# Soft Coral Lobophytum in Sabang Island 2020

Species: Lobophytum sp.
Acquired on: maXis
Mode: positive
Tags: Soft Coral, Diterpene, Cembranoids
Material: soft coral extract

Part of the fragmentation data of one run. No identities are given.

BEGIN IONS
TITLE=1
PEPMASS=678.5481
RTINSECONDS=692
109.019 6
136.047 24
150.063 22
158.939 7
206.131 5
220.149 16
226.933 7
290.232 6
358.300 162
359.302 40
360.314 22
361.314 11
407.277 5
422.300 400
423.303 128
424.298 21
425.303 9
543.500 6
600.527 5
614.548 307
615.551 141
616.560 23
617.552 8
663.523 10
676.534 9
676.593 7
678.549 999
END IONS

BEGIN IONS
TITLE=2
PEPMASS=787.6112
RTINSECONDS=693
90.944 20
158.938 22
217.102 21
226.938 38
295.179 18
325.225 20
425.207 17
427.199 21
563.464 84
564.458 29
722.574 21
723.597 66
724.581 16
785.215 18
785.578 28
787.610 999
END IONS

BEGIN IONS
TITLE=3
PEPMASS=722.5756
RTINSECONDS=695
104.076 16
140.962 10
152.043 11
158.940 17
166.062 11
216.903 11
226.934 20
245.058 9
291.142 9
307.252 10
308.246 11
315.104 10
323.134 15
327.219 9
351.143 8
355.071 9
374.296 133
375.296 22
376.311 16
395.177 13
438.296 293
439.297 73
464.334 9
465.261 11
583.476 12
587.545 27
607.381 14
652.432 9
658.575 234
659.580 116
660.572 11
685.443 91
686.444 34
719.553 36
720.565 35
722.576 999
END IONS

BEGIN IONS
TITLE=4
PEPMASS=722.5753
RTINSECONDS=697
132.075 8
132.960 7
152.044 11
166.058 11
178.086 7
226.932 11
239.040 7
307.250 12
357.279 8
374.293 97
375.295 41
376.300 9
423.274 9
438.296 264
439.300 84
440.292 23
501.456 9
573.477 7
583.467 13
584.471 11
587.540 14
590.539 10
642.580 8
643.583 7
651.434 9
658.575 220
659.580 122
660.582 25
663.459 7
675.449 8
685.439 49
686.443 14
707.544 11
719.558 20
720.550 13
722.575 999
END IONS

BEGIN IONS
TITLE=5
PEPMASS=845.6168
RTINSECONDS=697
113.083 10
158.944 25
200.936 11
207.078 17
217.070 12
226.934 16
235.083 13
261.061 31
279.070 49
280.076 18
297.081 48
298.087 17
362.920 11
464.972 11
534.224 13
535.238 37
536.235 12
553.271 15
562.342 12
673.479 10
730.528 36
733.489 45
734.517 17
778.981 10
785.593 56
786.605 36
788.615 10
842.654 218
843.458 10
843.514 16
843.656 103
845.615 999
END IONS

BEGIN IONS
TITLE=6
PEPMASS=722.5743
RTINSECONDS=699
104.077 14
123.013 6
152.043 9
166.059 8
301.203 6
307.247 14
358.299 7
374.296 139
375.300 34
376.303 9
423.274 8
438.296 323
439.298 66
440.293 18
441.295 7
501.463 5
583.465 13
584.476 5
587.540 12
588.551 5
590.546 17
642.590 6
643.588 12
658.575 247
659.579 111
660.583 25
661.586 6
685.433 42
686.437 10
707.555 13
719.540 31
719.597 8
720.546 7
722.574 999
END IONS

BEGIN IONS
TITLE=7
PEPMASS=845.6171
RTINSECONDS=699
207.081 26
208.088 9
217.065 10
226.937 15
233.065 8
236.093 7
261.064 7
279.073 96
280.081 8
297.085 90
298.088 7
506.275 7
535.232 15
561.341 9
673.467 25
674.470 21
690.556 6
733.488 42
734.510 11
735.476 7
785.593 76
786.595 46
787.609 7
842.656 139
843.505 9
843.655 76
843.759 6
845.617 999
END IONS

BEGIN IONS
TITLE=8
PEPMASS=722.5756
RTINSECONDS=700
104.075 8
124.007 8
125.018 5
152.040 6
176.082 7
226.933 9
307.249 17
374.295 151
375.297 39
376.309 14
438.296 273
439.296 85
440.297 19
587.539 12
590.540 13
642.580 11
658.575 260
659.581 129
660.583 22
685.436 27
686.442 21
707.555 10
719.541 11
720.539 8
722.575 999
END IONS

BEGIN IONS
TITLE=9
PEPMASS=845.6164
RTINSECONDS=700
207.082 28
217.063 7
218.074 6
226.934 7
233.063 6
234.063 6
235.078 23
279.071 63
280.078 14
297.083 66
298.082 14
317.161 8
406.193 6
535.230 6
621.356 6
673.461 20
674.468 20
674.559 6
709.514 5
730.523 12
731.522 11
733.483 23
734.506 20
779.567 6
785.599 53
786.597 34
787.595 16
788.618 7
841.650 6
842.655 101
843.582 11
843.653 73
845.615 999
END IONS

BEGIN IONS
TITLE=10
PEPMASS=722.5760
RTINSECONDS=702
124.007 7
132.074 10
152.043 17
226.933 9
265.184 8
307.244 9
363.169 6
374.296 115
375.297 32
376.304 11
377.316 10
392.303 9
438.297 331
439.299 84
440.297 25
448.344 7
501.468 9
551.334 8
558.528 6
587.545 10
588.538 7
590.543 8
642.583 9
643.585 8
651.415 8
658.576 203
659.579 108
660.573 11
685.435 60
686.437 14
707.537 7
719.471 6
720.465 8
720.525 10
720.597 8
722.575 999
END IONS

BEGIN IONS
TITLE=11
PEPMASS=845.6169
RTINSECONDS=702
207.082 33
217.072 12
226.933 12
233.066 8
235.077 21
236.084 7
251.074 14
261.060 23
262.072 9
279.071 107
280.077 10
297.084 66
298.088 22
305.162 12
445.332 7
453.152 7
561.329 9
621.360 9
673.467 33
674.470 34
733.497 48
734.494 24
785.595 73
786.598 49
841.632 8
842.481 7
842.654 97
843.653 69
845.616 999
END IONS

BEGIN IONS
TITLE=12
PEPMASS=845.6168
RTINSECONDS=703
158.939 7
189.073 13
200.924 8
207.081 12
217.067 24
219.043 7
226.934 15
233.062 27
251.077 9
261.060 32
279.074 150
280.076 38
297.083 121
298.097 6
299.090 8
355.169 8
544.946 7
561.337 6
562.336 14
673.466 50
674.467 10
715.512 7
730.553 8
733.493 48
734.488 17
785.597 66
786.596 37
787.599 21
842.652 40
842.757 9
843.653 43
845.617 999
END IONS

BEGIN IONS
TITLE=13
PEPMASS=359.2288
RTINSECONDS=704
90.946 69
123.053 55
132.964 61
158.940 94
255.036 40
291.106 39
300.315 146
301.315 117
311.167 44
315.182 47
357.150 58
357.192 235
359.229 999
END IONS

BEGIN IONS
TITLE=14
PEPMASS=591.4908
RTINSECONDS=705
90.944 43
135.088 33
181.062 34
226.931 40
255.100 34
307.190 57
335.246 415
336.248 41
363.280 96
588.419 33
588.549 293
589.324 36
589.415 130
589.553 140
591.496 999
END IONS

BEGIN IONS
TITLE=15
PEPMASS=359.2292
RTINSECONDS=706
74.060 39
90.943 132
158.938 150
205.063 41
226.935 42
300.329 74
301.316 82
357.158 113
357.194 295
359.230 999
END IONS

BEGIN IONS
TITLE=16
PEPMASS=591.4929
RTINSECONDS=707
90.941 23
123.013 28
204.043 28
226.931 26
307.192 71
310.297 33
317.181 21
327.327 21
335.164 22
335.246 539
336.249 101
338.241 18
355.180 20
363.269 19
391.202 20
409.208 20
588.411 21
588.484 32
588.552 206
589.329 33
589.396 33
589.434 57
589.561 58
591.495 999
END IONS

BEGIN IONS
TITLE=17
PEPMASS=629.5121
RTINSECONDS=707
99.013 41
144.076 46
158.942 19
170.003 20
181.064 21
191.157 18
226.934 45
235.101 24
266.158 27
283.173 20
287.149 24
299.047 22
355.060 32
563.302 19
626.321 20
626.534 245
626.632 21
627.353 24
627.547 132
629.511 999
END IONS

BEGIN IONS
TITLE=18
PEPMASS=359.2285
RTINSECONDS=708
90.944 186
158.940 41
255.101 49
313.189 55
315.183 50
357.194 121
359.230 999
END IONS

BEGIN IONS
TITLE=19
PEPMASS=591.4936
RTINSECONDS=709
123.014 22
237.091 25
307.193 28
310.292 33
335.244 512
336.248 152
337.249 19
355.176 21
447.092 20
588.548 340
589.377 28
589.435 27
589.505 29
589.554 46
591.496 999
END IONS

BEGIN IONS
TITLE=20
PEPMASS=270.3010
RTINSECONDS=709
85.067 30
102.095 28
111.087 21
184.183 35
186.201 283
187.203 32
204.040 45
226.235 149
268.251 36
270.300 999
END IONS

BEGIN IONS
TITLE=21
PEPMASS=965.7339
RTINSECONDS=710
226.933 9
309.267 33
310.269 14
644.211 11
835.507 7
965.733 999
END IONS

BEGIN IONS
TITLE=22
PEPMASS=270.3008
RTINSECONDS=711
100.082 22
128.117 25
184.185 31
186.200 281
187.206 38
200.100 17
226.234 293
227.238 43
230.126 17
254.233 33
268.250 31
270.300 999
END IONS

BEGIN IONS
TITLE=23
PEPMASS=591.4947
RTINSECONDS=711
179.081 35
226.931 58
253.121 51
265.122 54
310.299 45
335.245 495
336.249 85
369.164 36
389.217 36
551.421 37
573.517 34
588.554 534
589.258 41
589.374 45
589.442 62
589.557 144
591.495 999
END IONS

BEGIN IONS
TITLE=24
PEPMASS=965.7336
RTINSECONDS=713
226.934 103
309.266 71
310.274 48
353.050 51
621.224 49
835.519 48
965.727 999
END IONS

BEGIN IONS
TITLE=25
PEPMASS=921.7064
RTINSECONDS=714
158.939 7
226.930 12
309.268 14
310.271 15
539.244 9
921.706 999
END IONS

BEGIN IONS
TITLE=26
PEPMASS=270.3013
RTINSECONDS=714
83.052 21
100.080 29
107.054 20
111.085 19
149.057 24
184.182 56
186.201 251
187.204 78
204.039 40
226.236 124
227.240 34
254.230 28
268.260 19
270.301 999
END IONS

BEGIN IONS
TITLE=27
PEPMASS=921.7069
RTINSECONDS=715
90.945 6
226.932 11
309.268 28
310.267 14
311.280 7
539.248 8
597.205 6
665.421 7
919.662 5
921.708 999
END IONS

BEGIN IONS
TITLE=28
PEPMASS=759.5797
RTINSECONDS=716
123.015 9
137.033 7
140.082 7
216.902 6
226.938 10
243.077 8
284.937 8
375.209 8
423.197 8
535.325 33
536.327 13
591.503 7
628.556 11
647.448 96
648.453 44
649.455 8
700.590 9
756.570 9
757.536 6
757.592 28
757.898 6
759.578 999
END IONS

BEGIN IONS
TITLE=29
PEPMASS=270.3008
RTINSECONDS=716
83.051 44
186.200 311
187.202 23
226.237 177
227.236 41
268.244 43
270.301 999
END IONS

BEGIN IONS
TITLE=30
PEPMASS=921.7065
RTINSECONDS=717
193.069 23
226.937 38
291.045 22
362.919 20
368.957 20
539.247 44
587.093 19
643.261 20
645.264 47
665.422 24
919.307 21
921.705 999
END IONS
